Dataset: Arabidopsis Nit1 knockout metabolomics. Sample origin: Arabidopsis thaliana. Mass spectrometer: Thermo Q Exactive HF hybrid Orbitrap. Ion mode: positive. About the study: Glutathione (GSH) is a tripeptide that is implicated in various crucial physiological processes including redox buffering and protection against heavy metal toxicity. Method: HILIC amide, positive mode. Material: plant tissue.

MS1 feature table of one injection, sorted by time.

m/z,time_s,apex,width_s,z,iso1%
314.1811,316,9.7e5,11,-,-
99.7784,316,9.2e5,4,-,-
508.1540,316,6.1e5,3,-,-
269.1021,317,2.6e6,6,1,15
88.0758,317,2.9e6,4,-,-
259.1233,317,6.3e5,3,-,-
324.1477,318,3.9e6,2,1,13
158.0813,318,3.7e6,31,-,-
92.0370,318,1.3e6,2,-,-
421.1310,318,9.8e5,2,-,-
428.1599,318,7.6e5,2,-,-
129.1023,318,2.1e6,8,-,-
507.2721,318,1.6e6,3,1,33
489.2617,319,7.6e5,3,1,28
208.0826,319,3.8e6,3,1,8
370.1355,319,3.0e6,3,1,14
190.0719,319,5.8e5,3,-,-
110.0965,319,5.5e5,2,-,-
68.1296,320,1.4e6,4,-,-
66.1155,320,1.3e6,4,-,-
84.1260,320,7.8e5,4,-,-
416.1375,320,2.2e6,2,1,17
254.0846,320,2.2e6,2,1,11
538.1646,320,1.9e6,2,1,26
132.0478,320,1.7e6,2,-,-
130.0500,320,1.1e6,11,-,-
548.3117,320,9.3e5,2,1,32
127.5863,320,7.4e5,2,-,-
508.1542,320,7.2e5,2,1,21
532.3373,320,6.3e5,2,1,31
453.1549,320,5.5e5,4,1,23
366.2123,320,5.3e5,5,-,-
520.3403,321,2.7e6,2,1,30
367.0792,321,1.9e6,3,1,16
485.1422,321,1.1e6,3,1,23
464.2129,321,9.8e5,3,1,26
131.0639,321,8.8e5,48,-,-
358.0903,321,5.8e5,5,-,-
214.0802,321,6.7e5,6,-,-
214.1004,321,5.7e5,4,-,-
129.1023,322,2.2e6,13,-,-
88.0506,322,1.6e6,3,-,-
366.1276,322,6.5e5,2,1,28
469.1683,322,5.9e5,3,1,24
496.3401,322,2.6e6,2,1,27
127.0728,322,8.7e5,3,-,-
507.2722,323,1.5e6,3,1,21
489.2616,323,6.4e5,3,-,-
298.1499,323,1.9e6,4,1,10
99.0554,323,1.5e6,2,-,-
214.1016,323,7.1e5,5,-,-
216.0948,323,5.3e5,25,-,-
303.1054,324,2.7e6,4,1,9
319.0793,324,2.0e6,4,1,9
134.0813,324,1.7e6,3,1,6
130.0500,324,1.1e6,27,-,-
277.1041,324,9.1e5,3,1,18
81.0448,324,6.6e5,3,-,-
382.2075,324,7.4e5,4,1,23
310.1474,325,3.2e6,4,1,20
191.0486,326,1.7e6,5,1,6
220.1082,326,1.3e6,6,1,14
138.0908,326,1.0e6,2,-,-
528.1803,326,1.0e6,2,-,-
305.1169,326,8.0e5,3,-,-
366.1275,326,7.4e5,2,1,28
518.3245,326,1.9e6,5,1,29
366.1775,326,1.3e6,4,1,19
275.1104,326,6.4e5,5,-,-
104.1071,327,2.8e6,11,-,-
376.1606,327,6.4e5,4,1,21
118.0322,327,2.7e6,3,1,5
402.1219,327,2.3e6,3,1,21
240.0690,327,1.9e6,3,1,15
357.1039,327,1.5e6,4,-,-
807.3453,327,1.0e6,4,1,51
214.0777,327,7.6e5,22,-,-
390.2125,327,6.7e5,2,-,-
77.0389,327,6.4e5,18,-,-
118.0652,327,2.9e6,12,1,10
127.1230,327,1.8e6,4,-,-
234.1239,327,9.1e5,3,-,-
214.0343,327,6.1e5,2,-,-
93.0700,327,5.9e5,4,-,-
179.1101,328,4.3e6,4,1,9
719.1225,328,2.4e6,4,1,34
270.1549,328,2.1e6,4,1,14
146.0829,328,1.8e6,49,-,-
341.1631,328,1.8e6,3,1,20
253.1284,328,1.5e6,4,1,15
556.2394,328,9.1e5,5,1,43
72.0808,328,5.6e5,4,-,-
703.1487,328,2.5e6,4,-,-
126.0663,328,1.5e6,3,-,-
279.1197,328,1.3e6,4,-,-
531.1283,328,1.2e6,5,-,-
552.2078,328,1.1e6,2,1,39
214.1016,328,7.4e5,4,-,-
460.1450,328,5.4e5,2,-,-
414.1616,329,7.4e5,5,-,-
130.0652,330,2.2e6,5,-,-
105.0700,330,7.8e5,2,-,-
458.2388,330,7.1e5,3,-,-
146.0635,330,4.1e6,67,1,9
321.1083,330,3.6e6,3,1,18
96.0809,330,3.4e6,3,1,5
175.0391,330,3.2e6,6,-,-
453.1033,330,2.9e6,2,1,17
89.5264,330,2.9e6,6,-,-
147.0441,330,2.3e6,6,1,11
307.1766,330,2.3e6,4,1,14
340.0791,330,2.2e6,5,-,-
91.0543,330,2.1e6,7,1,5
89.5282,330,1.7e6,6,-,-
119.0492,330,1.4e6,6,1,6
436.0763,330,1.1e6,3,-,-
441.1000,330,1.0e6,2,1,20
397.1646,330,7.5e5,6,1,28
214.1017,331,5.8e5,5,-,-
229.1071,331,7.4e5,4,-,-
145.0496,331,6.5e5,5,-,-
214.0333,331,5.5e5,4,-,-
148.0791,332,4.2e6,3,1,7
74.0713,332,3.2e6,1,-,-
310.1321,332,1.6e6,3,-,-
394.0761,332,7.1e5,4,1,13
378.1020,332,6.5e5,4,-,-
263.0888,332,6.2e5,3,-,-
647.2715,332,1.8e6,3,1,38
342.0906,332,1.6e6,6,1,19
395.1309,332,1.2e6,4,1,18
358.1341,332,1.2e6,5,-,-
84.0445,332,9.5e5,22,-,-
225.0758,332,8.2e5,3,-,-
191.1431,332,8.0e5,4,-,-
358.1474,332,7.0e5,6,-,-
428.1554,332,5.6e5,4,-,-
74.0714,332,4.4e6,3,-,-
385.1243,332,4.3e6,4,1,16
488.1405,332,1.1e6,4,1,24
467.2023,332,7.5e5,4,1,22
434.2024,332,6.6e5,3,-,-
478.2927,332,6.1e5,2,-,-
457.2066,332,5.7e5,4,-,-
719.1225,333,4.6e6,5,1,35
84.0809,333,3.4e6,4,1,5
406.1709,333,1.5e6,3,1,23
427.1006,333,7.8e5,3,-,-
440.1303,333,7.8e5,2,-,-
466.2931,333,6.6e5,2,1,28
747.3240,333,6.1e5,2,-,-
94.7586,333,5.4e5,6,-,-
124.0870,333,6.3e5,13,-,-
235.1000,334,9.3e5,3,-,-
156.1132,335,4.3e6,5,-,-
129.1023,335,2.4e6,11,1,7
130.0976,335,1.9e6,4,-,-
69.2899,337,7.7e5,4,-,-
229.1071,337,8.9e5,3,1,17
145.0496,337,6.4e5,4,-,-
77.0389,337,5.8e5,7,-,-
287.1103,338,2.1e6,4,1,14
303.0842,338,1.9e6,4,1,13
368.1917,338,2.8e6,3,1,16
389.1211,338,8.0e5,3,1,16
373.1472,338,6.8e5,3,-,-
60.0559,338,6.0e5,12,-,-
556.2393,338,1.3e6,4,1,29
561.1945,338,6.5e5,3,1,21
515.2240,338,5.6e5,2,1,26
112.0505,338,5.5e5,1,-,-
104.1071,339,1.3e6,14,-,-
92.0370,339,1.0e6,3,-,-
111.0918,339,9.6e5,16,1,5
577.1688,339,9.3e5,3,1,35
190.0976,339,1.5e6,4,1,13
268.1038,339,1.1e6,3,1,12
118.0863,339,1.0e6,20,-,-
134.1176,339,1.0e6,3,-,-
430.1567,339,9.0e5,2,1,18
219.1528,339,6.5e5,3,-,-
584.2342,339,6.1e5,2,-,-
517.2032,339,5.8e5,4,1,31
77.0389,340,6.2e5,6,-,-
223.0940,341,8.8e5,2,-,-
214.0993,341,6.5e5,5,-,-
495.1627,341,1.1e6,2,1,25
511.1580,341,7.2e5,3,1,34
479.1892,341,6.6e5,2,1,23
457.2071,342,2.3e6,6,1,27
118.0652,342,1.9e6,7,-,-
103.0615,342,1.1e6,2,-,-
191.1431,342,8.9e5,3,1,14
490.2287,342,7.3e5,3,1,22
388.1610,342,6.4e5,4,1,15
208.0639,342,6.2e5,3,-,-
439.1966,342,6.0e5,3,1,39
120.1020,343,1.9e6,8,1,6
414.1399,343,9.3e5,2,1,19
516.1802,343,6.5e5,3,1,23
237.1123,343,6.0e5,3,-,-
522.1821,343,5.9e5,3,1,25
74.0601,343,3.9e6,3,1,3
340.0791,343,9.0e5,4,-,-
374.2175,344,9.9e5,3,1,19
114.0663,344,5.4e5,3,-,-
147.0762,344,1.4e6,5,-,-
87.0264,344,1.1e6,3,-,-
454.2288,344,8.4e5,3,1,22
616.0860,344,3.7e6,3,1,26
114.0373,344,3.3e6,3,1,7
163.0401,344,2.7e6,3,-,-
82.0652,344,1.7e6,3,-,-
130.0686,344,1.4e6,3,-,-
309.0828,344,1.1e6,3,-,-
81.0215,344,9.2e5,3,-,-
398.2024,344,8.1e5,3,-,-
178.0357,344,7.8e5,4,-,-
81.0231,344,6.1e5,3,-,-
291.0722,344,5.9e5,3,-,-
404.0506,344,5.3e5,3,-,-
422.0610,345,2.0e6,3,1,17
294.1008,345,1.3e6,3,1,14
504.1573,345,1.1e6,3,1,20
85.5241,345,8.4e5,3,-,-
160.0759,345,8.0e5,5,-,-
456.1143,345,7.7e5,3,-,-
212.0590,345,7.5e5,3,-,-
439.0875,345,7.3e5,3,-,-
85.5258,345,5.8e5,3,-,-
128.0529,345,5.4e5,3,-,-
272.1131,345,4.1e6,3,1,14
113.0710,345,1.8e6,2,-,-
146.0635,346,3.2e6,8,-,-
102.1278,346,2.2e6,5,-,-
147.0475,348,4.4e6,3,1,7
137.0268,348,3.5e6,6,1,5
388.1461,348,2.6e6,3,1,15
366.1761,348,2.5e6,3,1,14
119.0526,348,1.2e6,2,-,-
181.0353,348,1.2e6,3,-,-
119.0163,348,9.8e5,7,-,-
133.0800,348,7.3e5,3,-,-
235.1191,348,6.8e5,3,1,15
404.1554,348,4.6e6,2,1,18
573.4881,348,4.1e6,2,1,45
575.5040,348,2.9e6,2,1,37
225.0758,348,2.2e6,3,1,14
850.5443,348,1.8e6,2,1,45
387.1258,348,1.6e6,3,1,13
401.1412,348,1.3e6,3,-,-
852.5588,348,1.2e6,2,1,37
365.0702,348,1.2e6,4,1,15
381.0438,348,1.1e6,3,1,12
833.5177,348,9.8e5,2,1,39
334.1554,348,6.5e5,3,1,24
835.5322,348,6.5e5,2,1,49
276.1344,348,5.3e5,2,-,-
631.2766,349,1.4e6,3,1,42
470.2864,349,6.8e5,3,1,37
538.1316,350,2.4e6,3,1,26
500.1765,350,1.5e6,2,1,24
338.1237,350,1.5e6,2,1,17
152.0741,350,1.5e6,2,-,-
84.0445,350,1.1e6,7,-,-
355.1179,350,1.0e6,3,1,21
226.1076,350,9.1e5,3,1,12
130.0653,350,7.6e5,3,-,-
499.1690,350,7.3e5,3,-,-
161.0922,351,2.4e6,3,1,5
522.1586,351,1.2e6,3,1,27
144.0657,351,7.8e5,3,-,-
312.1081,351,6.0e5,4,-,-
134.0635,353,9.9e5,3,1,6
158.0813,353,2.4e6,3,-,-
172.0969,353,9.5e5,4,1,9
214.0802,353,8.3e5,13,-,-
104.1071,353,7.0e5,7,1,9
214.1017,353,6.1e5,7,-,-
433.1133,355,1.8e6,2,1,19
633.1223,355,1.5e6,3,1,31
617.1482,355,1.4e6,3,1,33
287.0552,355,8.8e5,2,1,17
92.0370,355,8.7e5,5,-,-
66.1279,355,7.8e5,2,-,-
265.1773,355,7.6e5,33,1,15
552.2081,356,3.8e6,3,1,26
573.1375,356,1.3e6,3,1,26
130.0500,356,1.3e6,6,-,-
420.1665,356,7.8e5,3,-,-
398.1847,356,2.4e6,3,1,18
102.1278,356,2.0e6,10,-,-
358.1496,356,1.8e6,4,1,20
60.0559,356,6.8e5,10,-,-
557.1635,356,5.4e5,2,1,26
409.0898,357,3.5e6,2,1,21
158.0812,357,2.9e6,12,-,-
719.1226,357,2.8e6,2,1,32
393.1159,357,1.7e6,2,1,16
385.1243,357,1.7e6,5,1,20
541.3588,357,5.4e5,2,1,24
144.9823,357,2.1e6,15,-,-
340.0791,357,2.0e6,2,-,-
219.1162,357,2.0e6,2,1,12
148.0605,357,1.5e6,4,-,-
84.0445,357,9.3e5,3,-,-
175.1441,357,8.8e5,2,-,-
146.9804,357,8.4e5,15,-,-
147.0441,358,2.8e6,7,1,10
344.1025,358,1.8e6,2,1,14
91.0543,358,1.7e6,4,-,-
437.0784,358,9.2e5,2,-,-
421.1045,358,8.0e5,2,-,-
207.0801,358,7.0e5,8,-,-
325.1396,358,5.3e5,2,-,-
383.1274,358,3.8e6,2,1,16
207.0769,358,1.9e6,3,-,-
119.0493,358,1.4e6,4,-,-
207.0494,358,1.0e6,6,-,-
165.0582,358,9.7e5,3,-,-
147.0475,358,9.6e5,3,-,-
350.0868,358,9.0e5,2,-,-
500.1551,359,2.0e6,3,1,29
381.1118,359,1.9e6,3,-,-
312.1080,359,1.4e6,4,-,-
558.1906,359,9.1e5,2,-,-
396.1373,359,5.5e5,2,-,-
141.0005,359,1.9e6,52,-,-
496.1058,359,1.9e6,3,1,19
479.0793,359,1.7e6,3,1,23
366.1011,359,1.1e6,3,-,-
99.7784,359,6.8e5,3,-,-
217.0887,359,6.0e5,19,-,-
365.0928,359,5.8e5,2,-,-
236.1395,359,1.4e6,3,-,-
214.1014,359,6.2e5,5,-,-
377.1458,360,3.6e6,3,1,16
418.1917,360,2.7e6,1,1,25
528.1804,360,1.3e6,2,-,-
299.0697,360,1.1e6,2,-,-
117.0574,360,9.9e5,3,-,-
219.0590,360,8.9e5,3,-,-
173.0295,360,8.6e5,3,-,-
190.0560,360,8.6e5,3,-,-
366.1278,360,6.4e5,2,-,-
149.0294,360,5.6e5,3,-,-
483.1218,360,2.7e6,3,1,21
92.2759,360,7.4e5,3,-,-
90.0914,360,6.9e5,2,-,-
449.0686,361,2.5e6,3,1,18
163.1329,361,2.2e6,29,-,-
304.0423,361,6.0e5,3,-,-
351.1014,361,2.1e6,4,1,21
498.1697,361,2.0e6,3,1,30
189.0482,361,1.9e6,3,-,-
485.1656,361,1.7e6,5,1,27
174.0374,361,1.2e6,3,-,-
388.1812,361,9.4e5,2,-,-
350.0940,361,8.9e5,3,-,-
162.0373,361,8.2e5,3,-,-
336.0901,361,7.3e5,3,-,-
155.0604,361,5.5e5,4,-,-
118.0652,362,2.1e6,18,-,-
321.1446,362,9.8e5,5,1,23
310.0780,362,2.2e6,2,-,-
442.2551,362,1.5e6,2,-,-
148.0250,362,1.5e6,2,-,-
391.0936,362,9.1e5,4,1,39
353.1169,362,9.0e5,3,1,24
139.0838,362,7.3e5,3,-,-
432.0964,362,5.8e5,3,-,-
326.1713,362,5.5e5,2,-,-
407.0677,363,1.7e6,4,1,25
279.1341,363,4.5e6,5,1,15
703.1487,363,4.4e6,6,1,32
141.0868,363,1.7e6,3,-,-
507.1477,364,3.3e6,2,1,26
471.2705,364,3.0e6,3,1,28
523.1216,364,2.8e6,3,1,27
719.1225,364,2.7e6,6,1,36
148.0605,364,2.2e6,6,1,5
502.1921,364,1.9e6,2,1,27
84.0445,364,1.2e6,15,-,-
367.1688,364,1.1e6,3,1,18
385.1245,364,1.0e6,6,-,-
147.0765,364,9.6e5,6,-,-
340.1605,364,9.4e5,3,-,-
111.0918,364,7.9e5,35,-,-
213.1347,364,5.5e5,2,-,-
224.1282,365,7.5e5,2,-,-
214.0802,365,6.2e5,3,-,-
325.1033,365,5.5e5,3,-,-
102.1278,365,1.9e6,13,-,-
160.1332,365,1.1e6,3,-,-
243.1830,365,5.8e5,2,2,39
516.1803,366,2.5e6,2,1,28
334.1498,366,1.1e6,2,-,-
378.1299,366,7.5e5,2,1,16
355.0792,366,1.6e6,2,1,13
381.0395,366,1.6e6,6,-,-
